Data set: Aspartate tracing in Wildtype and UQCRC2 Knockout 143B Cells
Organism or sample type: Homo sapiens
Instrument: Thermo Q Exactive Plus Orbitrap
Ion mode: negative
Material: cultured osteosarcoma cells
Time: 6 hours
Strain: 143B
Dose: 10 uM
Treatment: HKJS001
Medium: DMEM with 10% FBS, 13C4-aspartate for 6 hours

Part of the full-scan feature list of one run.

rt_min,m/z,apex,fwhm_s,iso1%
8.41,325.125,2.8e5,11,9
8.41,167.043,2.4e5,16,-
8.44,129.091,1.4e6,33,-
8.44,126.002,1.0e6,6,-
8.46,292.058,5.4e5,10,7
8.46,145.055,4.5e5,14,-
8.49,143.106,1.2e6,34,-
8.49,487.178,3.1e5,11,-
8.51,124.006,3.1e7,13,2
8.51,79.956,1.0e6,13,-
8.51,271.004,9.0e5,10,4
8.51,121.028,8.9e5,16,-
8.51,89.023,4.3e5,17,-
8.51,125.005,2.5e5,14,-
8.51,466.123,1.4e6,10,16
8.51,249.022,3.7e5,9,-
8.56,188.055,2.1e7,14,8
8.56,129.091,1.5e6,4,-
8.56,231.061,1.1e6,13,9
8.56,123.044,8.5e5,49,-
8.56,170.045,8.5e5,14,9
8.58,144.065,1.1e6,13,-
8.58,94.979,1.0e6,24,-
8.58,191.065,5.2e5,13,-
8.60,76.969,4.1e5,43,-
8.61,431.090,5.0e6,9,13
8.63,261.072,6.6e5,13,-
8.63,78.958,6.4e5,4,-
8.63,166.053,4.8e5,40,-
8.63,341.108,4.3e5,15,17
8.65,94.979,1.0e6,4,-
8.65,130.086,7.0e5,24,-
8.70,96.968,4.9e6,6,-
8.70,121.028,8.7e5,7,-
8.70,106.040,6.0e5,7,-
8.72,104.034,4.9e5,6,-
8.72,123.901,3.2e5,24,-
8.73,306.076,4.5e7,16,10
8.73,272.088,1.6e6,14,11
8.73,309.086,8.7e5,15,-
8.73,288.065,4.3e5,15,15
8.75,78.957,6.5e6,13,-
8.75,220.032,2.9e5,11,-
8.75,254.078,2.8e5,16,-
8.75,175.043,2.8e5,4,-
8.77,94.979,9.9e5,7,-
8.77,95.960,5.1e5,9,-
8.77,134.046,2.5e5,20,-
8.79,244.059,2.7e6,13,7
8.79,122.984,8.4e5,14,-
8.79,152.010,4.5e5,16,-
8.79,74.023,4.3e5,7,-
8.79,146.038,2.8e5,7,-
8.79,489.142,2.7e5,12,19
8.80,280.035,3.9e5,10,6
8.82,182.058,6.4e6,14,6
8.82,168.042,3.5e6,14,4
8.82,130.050,1.9e6,7,-
8.82,218.035,9.4e5,16,5
8.82,214.048,8.6e5,14,7
8.82,228.063,4.1e5,13,14
8.84,121.028,9.9e5,11,-
8.84,123.044,9.0e5,16,-
8.84,146.038,3.8e5,9,-
8.87,102.055,8.2e6,9,-
8.87,129.091,1.6e6,6,-
8.87,129.037,8.6e5,9,-
8.87,104.034,8.2e5,10,-
8.87,115.002,3.6e5,7,-
8.87,329.111,4.9e5,11,11
8.89,143.106,1.2e6,20,-
8.89,130.086,8.2e5,11,-
8.89,74.023,5.9e5,6,-
8.89,131.044,4.0e5,11,-
8.91,146.045,7.3e7,16,6
8.91,174.040,3.5e7,16,7
8.91,128.034,1.5e7,16,-
8.91,178.053,3.4e6,10,2
8.91,149.055,2.3e6,16,-
8.91,88.039,1.7e6,9,-
8.91,131.081,5.2e5,7,-
8.91,103.058,4.8e5,16,14
8.91,116.070,4.7e5,67,-
8.91,89.023,4.2e5,13,-
8.91,143.070,3.4e5,115,-
8.91,177.050,3.2e5,14,-
8.91,101.023,3.0e5,60,-
8.91,133.060,2.9e5,14,-
8.91,147.042,2.9e5,14,-
8.91,91.021,2.8e5,59,-
8.91,112.039,2.7e5,16,-
8.94,130.050,2.7e6,11,7
8.94,114.018,8.7e5,20,-
8.94,156.029,4.9e5,14,-
8.94,121.039,3.0e5,69,-
8.94,105.065,2.6e5,16,-
8.98,146.049,8.3e5,16,-
8.98,315.080,3.7e5,10,12
8.98,174.087,3.2e5,16,-
9.03,94.979,1.1e6,7,-
